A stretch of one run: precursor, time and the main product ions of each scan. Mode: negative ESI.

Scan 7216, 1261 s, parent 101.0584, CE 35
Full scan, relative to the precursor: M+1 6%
# m/z | norm. int.
56.994 | 181
60.991 | 48
74.595 | 26
101.058 | 1000

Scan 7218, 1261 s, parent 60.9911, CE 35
# m/z | norm. int.
53.031 | 1000

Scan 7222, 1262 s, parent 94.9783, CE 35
# m/z | norm. int.
51.118 | 741
55.960 | 640
66.177 | 674
66.636 | 732
74.076 | 839
78.618 | 793
83.187 | 1000

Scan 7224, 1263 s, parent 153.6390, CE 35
# m/z | norm. int.
56.448 | 888
64.601 | 787
100.777 | 835
130.159 | 1000

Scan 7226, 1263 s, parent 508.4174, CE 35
# m/z | norm. int.
168.079 | 940
293.168 | 1000
448.191 | 996
471.921 | 999

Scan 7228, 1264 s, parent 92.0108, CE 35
# m/z | norm. int.
51.180 | 793
55.464 | 848
59.490 | 768
73.547 | 876
74.545 | 858
84.096 | 1000

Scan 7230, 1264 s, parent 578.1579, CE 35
# m/z | norm. int.
86.940 | 831
127.963 | 1000
156.025 | 936
271.182 | 974

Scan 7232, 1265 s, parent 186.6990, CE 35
# m/z | norm. int.
51.178 | 779
58.392 | 744
60.270 | 813
77.981 | 947
109.359 | 921
119.523 | 939
133.811 | 1000

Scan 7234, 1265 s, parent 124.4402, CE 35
# m/z | norm. int.
51.803 | 734
85.329 | 904
86.309 | 835
92.240 | 919
100.910 | 1000
111.202 | 961

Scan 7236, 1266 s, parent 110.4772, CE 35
# m/z | norm. int.
59.995 | 1000
68.146 | 901
68.309 | 786
71.995 | 821
73.485 | 915
75.641 | 851
79.061 | 861

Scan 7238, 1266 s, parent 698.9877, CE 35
# m/z | norm. int.
54.904 | 703
129.011 | 720
131.027 | 793
137.088 | 689
142.918 | 704
263.086 | 738
574.109 | 1000
656.034 | 766

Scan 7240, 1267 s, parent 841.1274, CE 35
# m/z | norm. int.
59.284 | 729
60.191 | 834
85.771 | 757
100.771 | 832
119.480 | 739
121.247 | 1000
124.228 | 786
446.978 | 903

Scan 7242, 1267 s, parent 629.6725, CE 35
# m/z | norm. int.
74.019 | 748
142.981 | 899
147.969 | 849
151.857 | 846
496.135 | 1000
615.999 | 967

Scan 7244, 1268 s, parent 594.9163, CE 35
# m/z | norm. int.
138.893 | 948
171.067 | 1000
224.030 | 930
455.386 | 930

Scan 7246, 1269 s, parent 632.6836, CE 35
# m/z | norm. int.
101.971 | 798
105.638 | 881
124.725 | 790
140.599 | 856
152.693 | 781
163.871 | 728
181.453 | 1000
183.166 | 783
189.312 | 802
254.385 | 886

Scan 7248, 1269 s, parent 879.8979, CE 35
# m/z | norm. int.
84.948 | 750
176.825 | 790
335.961 | 775
606.070 | 1000
723.196 | 913
812.726 | 854

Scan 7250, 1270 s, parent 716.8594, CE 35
# m/z | norm. int.
71.710 | 861
119.884 | 869
144.480 | 917
306.530 | 1000
372.099 | 1000

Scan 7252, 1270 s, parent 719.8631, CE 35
# m/z | norm. int.
288.226 | 812
294.021 | 1000
353.286 | 941
400.221 | 809

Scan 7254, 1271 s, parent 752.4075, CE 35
# m/z | norm. int.
55.065 | 712
69.109 | 987
85.267 | 875
89.733 | 822
133.642 | 822
543.679 | 911
708.668 | 1000

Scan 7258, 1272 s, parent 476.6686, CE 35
# m/z | norm. int.
158.152 | 857
200.046 | 1000
202.250 | 814
327.145 | 809
331.992 | 939
372.165 | 834

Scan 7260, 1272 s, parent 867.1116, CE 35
# m/z | norm. int.
97.078 | 816
106.048 | 711
236.997 | 928
373.798 | 722
643.720 | 836
731.750 | 1000
857.832 | 805

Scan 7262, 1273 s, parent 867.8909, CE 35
# m/z | norm. int.
119.929 | 889
261.966 | 979
390.200 | 864
430.983 | 906
640.645 | 1000

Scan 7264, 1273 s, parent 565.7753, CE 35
# m/z | norm. int.
63.154 | 716
66.446 | 841
168.395 | 1000
177.898 | 857
291.502 | 958
426.894 | 866
447.728 | 925

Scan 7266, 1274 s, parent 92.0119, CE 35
# m/z | norm. int.
59.639 | 738
62.985 | 1000
71.120 | 732
78.578 | 766
79.358 | 854
84.083 | 817
86.726 | 791

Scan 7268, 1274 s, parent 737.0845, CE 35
# m/z | norm. int.
75.971 | 794
173.803 | 814
213.078 | 1000
242.150 | 845
262.994 | 795

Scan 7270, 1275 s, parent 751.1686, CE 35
# m/z | norm. int.
98.941 | 810
144.974 | 803
426.402 | 859
582.607 | 842
590.079 | 894
721.101 | 1000

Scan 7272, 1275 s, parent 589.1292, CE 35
# m/z | norm. int.
56.096 | 724
60.608 | 825
87.726 | 1000
167.419 | 916
205.174 | 854
224.336 | 886
278.970 | 963
541.007 | 933

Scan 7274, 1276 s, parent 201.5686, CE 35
# m/z | norm. int.
51.748 | 903
60.848 | 847
66.745 | 890
70.978 | 875
72.142 | 786
84.642 | 876
87.164 | 930
91.199 | 866
101.317 | 846
131.317 | 1000
187.605 | 842

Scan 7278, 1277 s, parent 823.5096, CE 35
# m/z | norm. int.
125.901 | 749
160.847 | 749
479.778 | 835
481.564 | 1000
500.434 | 880

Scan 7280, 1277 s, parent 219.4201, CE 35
# m/z | norm. int.
63.608 | 1000
87.174 | 852
139.518 | 936
199.098 | 910
215.858 | 918

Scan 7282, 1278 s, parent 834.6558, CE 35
# m/z | norm. int.
79.867 | 831
102.283 | 816
224.330 | 933
265.786 | 875
270.126 | 956
314.928 | 1000
455.622 | 889

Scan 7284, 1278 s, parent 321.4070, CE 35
# m/z | norm. int.
53.144 | 701
55.261 | 750
62.522 | 850
67.323 | 719
71.688 | 908
92.542 | 767
115.836 | 824
129.734 | 914
172.531 | 1000
239.194 | 997
318.039 | 938

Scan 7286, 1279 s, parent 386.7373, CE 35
# m/z | norm. int.
80.956 | 920
224.102 | 950
228.826 | 947
254.146 | 951
304.199 | 843
345.422 | 1000

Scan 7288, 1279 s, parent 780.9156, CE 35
# m/z | norm. int.
70.537 | 918
78.025 | 903
80.600 | 746
138.468 | 907
180.560 | 967
237.629 | 1000
508.518 | 906

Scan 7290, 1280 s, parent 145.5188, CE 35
# m/z | norm. int.
58.079 | 781
91.363 | 1000
104.506 | 838
111.789 | 856
118.418 | 800

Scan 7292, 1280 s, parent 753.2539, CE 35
# m/z | norm. int.
60.914 | 697
180.046 | 796
203.216 | 885
205.079 | 701
406.250 | 1000
451.362 | 829
671.576 | 905

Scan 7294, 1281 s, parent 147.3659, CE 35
# m/z | norm. int.
57.192 | 886
68.079 | 910
87.442 | 1000
91.590 | 875

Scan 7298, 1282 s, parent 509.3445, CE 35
# m/z | norm. int.
50.908 | 708
71.968 | 922
145.063 | 1000
434.946 | 974

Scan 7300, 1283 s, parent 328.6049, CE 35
# m/z | norm. int.
60.163 | 887
68.204 | 753
71.647 | 825
73.787 | 859
79.610 | 896
108.395 | 882
149.340 | 892
166.028 | 1000
234.376 | 913

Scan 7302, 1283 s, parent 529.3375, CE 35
# m/z | norm. int.
55.588 | 798
60.467 | 813
103.989 | 997
206.817 | 907
217.067 | 918
301.491 | 1000

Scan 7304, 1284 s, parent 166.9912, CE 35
# m/z | norm. int.
68.994 | 1000
166.991 | 74

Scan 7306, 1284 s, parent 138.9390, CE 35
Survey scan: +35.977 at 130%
# m/z | norm. int.
62.590 | 876
64.616 | 847
68.210 | 1000
69.113 | 956
69.614 | 957

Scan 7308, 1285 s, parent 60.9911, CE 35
# m/z | norm. int.
50.126 | 1000

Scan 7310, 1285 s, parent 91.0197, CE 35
# m/z | norm. int.
53.153 | 753
54.680 | 946
59.459 | 941
68.389 | 991
74.017 | 959
75.609 | 948
83.524 | 1000

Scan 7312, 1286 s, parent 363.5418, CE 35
# m/z | norm. int.
114.843 | 965
138.711 | 928
278.483 | 1000

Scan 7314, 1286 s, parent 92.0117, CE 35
# m/z | norm. int.
51.932 | 1000
56.106 | 880
71.714 | 996
89.261 | 946

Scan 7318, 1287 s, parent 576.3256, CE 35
# m/z | norm. int.
55.371 | 717
61.116 | 819
88.638 | 760
134.420 | 1000
327.818 | 927

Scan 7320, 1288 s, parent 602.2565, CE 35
# m/z | norm. int.
91.045 | 830
141.014 | 917
240.145 | 933
244.038 | 966
358.743 | 916
386.660 | 992
416.714 | 984
463.383 | 1000

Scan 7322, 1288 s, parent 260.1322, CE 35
# m/z | norm. int.
133.989 | 895
157.943 | 1000

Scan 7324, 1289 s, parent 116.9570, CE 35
# m/z | norm. int.
53.529 | 802
55.614 | 837
65.005 | 964
72.444 | 838
103.473 | 1000
108.900 | 930

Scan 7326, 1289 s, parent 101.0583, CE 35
# m/z | norm. int.
52.530 | 756
52.944 | 927
62.444 | 1000
83.412 | 975

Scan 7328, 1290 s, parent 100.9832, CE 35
# m/z | norm. int.
56.994 | 1000
60.991 | 385
70.926 | 27
81.991 | 33

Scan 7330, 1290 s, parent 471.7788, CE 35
# m/z | norm. int.
71.016 | 698
91.027 | 1000
246.283 | 937
291.068 | 866

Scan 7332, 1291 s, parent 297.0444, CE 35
# m/z | norm. int.
55.223 | 745
57.410 | 732
61.271 | 772
72.803 | 918
80.884 | 765
124.175 | 906
247.990 | 1000

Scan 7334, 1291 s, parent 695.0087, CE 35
# m/z | norm. int.
54.096 | 913
57.534 | 870
57.599 | 783
79.731 | 981
118.376 | 902
127.497 | 1000
135.662 | 895
226.931 | 986

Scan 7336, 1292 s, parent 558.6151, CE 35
# m/z | norm. int.
75.282 | 742
77.867 | 901
83.345 | 823
112.537 | 948
166.552 | 938
207.845 | 915
268.049 | 821
284.457 | 888
511.075 | 1000

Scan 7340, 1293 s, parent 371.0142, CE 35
# m/z | norm. int.
51.735 | 677
58.840 | 902
60.716 | 849
64.855 | 917
75.219 | 818
191.654 | 854
197.728 | 878
200.161 | 863
329.020 | 1000

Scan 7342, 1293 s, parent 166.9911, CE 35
# m/z | norm. int.
50.547 | 824
58.337 | 810
88.362 | 828
126.277 | 852
136.945 | 1000
152.915 | 840

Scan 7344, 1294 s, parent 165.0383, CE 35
# m/z | norm. int.
53.435 | 837
53.870 | 801
67.099 | 820
110.640 | 1000
144.052 | 964

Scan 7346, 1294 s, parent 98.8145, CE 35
# m/z | norm. int.
64.967 | 945
74.461 | 1000

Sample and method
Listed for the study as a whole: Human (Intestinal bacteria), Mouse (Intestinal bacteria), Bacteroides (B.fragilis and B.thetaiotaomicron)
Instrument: Thermo Q-Exactive HF
Study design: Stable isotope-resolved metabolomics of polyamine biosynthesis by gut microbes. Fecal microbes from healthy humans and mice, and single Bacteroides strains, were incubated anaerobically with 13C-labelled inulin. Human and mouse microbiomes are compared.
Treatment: 13C-labelled inulin tracer
Method: HILIC-HRMS
Material: microbial cells
Time: 24 h
Data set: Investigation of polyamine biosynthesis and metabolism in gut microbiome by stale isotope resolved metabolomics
